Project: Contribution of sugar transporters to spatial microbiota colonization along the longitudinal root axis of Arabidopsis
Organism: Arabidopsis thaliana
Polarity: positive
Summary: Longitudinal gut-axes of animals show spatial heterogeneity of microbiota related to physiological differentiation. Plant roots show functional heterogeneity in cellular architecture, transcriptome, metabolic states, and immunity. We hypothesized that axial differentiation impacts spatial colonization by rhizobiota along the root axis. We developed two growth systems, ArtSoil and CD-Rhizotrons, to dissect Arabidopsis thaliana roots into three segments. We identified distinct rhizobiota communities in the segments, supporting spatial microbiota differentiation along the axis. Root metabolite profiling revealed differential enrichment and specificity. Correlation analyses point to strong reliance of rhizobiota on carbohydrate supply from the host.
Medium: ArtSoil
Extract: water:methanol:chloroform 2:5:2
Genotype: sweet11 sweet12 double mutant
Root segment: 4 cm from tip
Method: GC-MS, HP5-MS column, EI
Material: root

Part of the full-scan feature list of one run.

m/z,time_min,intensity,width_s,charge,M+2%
121.9,8.65,3.1e3,2,-,-
143.0,8.65,2.6e3,2,-,-
88.0,8.65,2.6e3,2,-,-
295.0,8.65,2.1e3,1,-,-
163.0,8.66,1.6e4,2,-,-
166.9,8.66,1.4e4,1,1,13
61.0,8.66,1.0e4,2,1,18
197.0,8.66,1.0e4,2,1,15
107.0,8.66,9.2e3,2,1,27
89.0,8.66,8.7e3,2,-,-
145.0,8.66,8.7e3,2,-,-
239.0,8.66,8.4e3,2,1,28
175.0,8.66,7.1e3,2,-,-
373.1,8.66,5.5e3,2,1,20
176.0,8.66,4.6e3,2,-,-
91.0,8.66,4.3e3,2,-,-
163.9,8.66,3.6e3,1,-,-
224.0,8.66,3.6e3,2,-,-
237.0,8.66,2.7e3,2,-,-
387.1,8.66,2.3e3,1,1,17
161.0,8.66,6.3e3,2,-,-
83.0,8.66,2.4e3,3,-,-
92.9,8.66,2.2e3,2,-,-
96.0,8.66,2.2e3,3,-,-
251.9,8.66,1.9e3,2,-,-
215.0,8.66,1.9e3,2,-,-
111.0,8.67,1.7e3,3,-,-
224.0,8.70,3.1e3,2,-,-
110.0,8.70,3.3e3,5,-,-
254.1,8.70,3.1e3,2,-,-
238.0,8.70,2.2e3,2,-,-
175.0,8.70,1.9e3,2,-,-
146.1,8.71,3.9e3,3,-,-
116.0,8.73,3.9e3,2,-,-
131.0,8.73,1.5e4,2,-,-
129.0,8.73,7.1e3,2,-,-
101.0,8.73,6.6e3,2,-,-
99.0,8.73,1.8e3,3,-,-
173.0,8.73,1.7e4,1,1,-
71.1,8.73,3.9e3,2,-,-
85.1,8.73,3.6e3,2,-,-
113.0,8.73,1.9e3,2,-,-
155.0,8.75,7.1e3,2,-,-
181.0,8.75,1.1e4,2,1,-
171.0,8.75,6.2e3,2,-,-
163.0,8.75,3.1e3,2,1,-
136.9,8.75,2.8e3,1,1,27
164.9,8.75,1.7e3,2,-,-
143.0,8.76,2.1e3,2,-,-
198.0,8.77,4.7e3,1,-,-
211.1,8.78,5.4e3,1,1,9
83.0,8.78,2.0e3,2,-,-
236.0,8.78,1.9e3,2,1,14
68.1,8.78,1.9e3,2,-,-
183.0,8.79,1.1e4,2,-,-
71.1,8.79,3.8e3,2,-,-
224.0,8.79,2.4e3,2,-,-
341.0,8.80,6.9e3,1,1,26
429.1,8.80,3.3e3,1,-,-
231.1,8.81,7.4e3,1,1,12
136.0,8.83,4.1e3,2,1,7
180.0,8.83,6.2e3,2,1,-
106.0,8.83,2.5e3,2,-,-
129.0,8.86,2.2e3,2,-,-
173.0,8.86,2.0e3,1,-,-
146.1,8.86,3.1e3,3,-,-
132.0,8.86,2.3e3,2,-,-
218.1,8.87,8.4e3,1,-,-
117.0,8.87,5.6e3,2,-,-
219.1,8.87,4.8e3,1,-,-
100.0,8.87,3.4e3,2,-,-
232.1,8.87,2.1e3,1,-,-
220.0,8.87,1.7e3,1,-,-
85.1,8.88,2.8e3,4,-,-
143.0,8.91,3.8e3,2,-,-
142.1,8.91,9.2e3,1,-,-
341.0,8.93,6.3e3,1,1,28
429.1,8.93,3.3e3,2,-,-
156.1,8.93,2.9e3,2,-,-
160.1,8.93,2.5e3,2,1,-
85.1,8.94,3.8e3,2,-,-
71.0,8.94,3.2e3,2,-,-
114.1,8.94,2.0e3,2,-,-
84.0,8.94,1.9e3,2,-,-
117.0,9.00,6.9e3,2,-,-
112.0,9.00,4.8e3,1,-,-
256.0,9.00,3.6e3,1,1,-
118.0,9.00,1.7e3,2,-,-
162.0,9.01,2.8e3,1,-,-
132.0,9.01,2.7e3,2,-,-
281.0,9.01,2.0e3,9,-,-
100.0,9.02,2.9e3,2,-,-
86.0,9.02,4.5e3,2,-,-
276.1,9.02,2.5e3,2,1,-
248.1,9.02,7.4e3,2,-,-
249.0,9.02,2.4e3,2,-,-
199.0,9.02,2.0e3,2,1,-
129.0,9.03,3.0e3,2,-,-
247.1,9.03,1.4e4,1,-,-
172.0,9.03,4.8e3,2,-,-
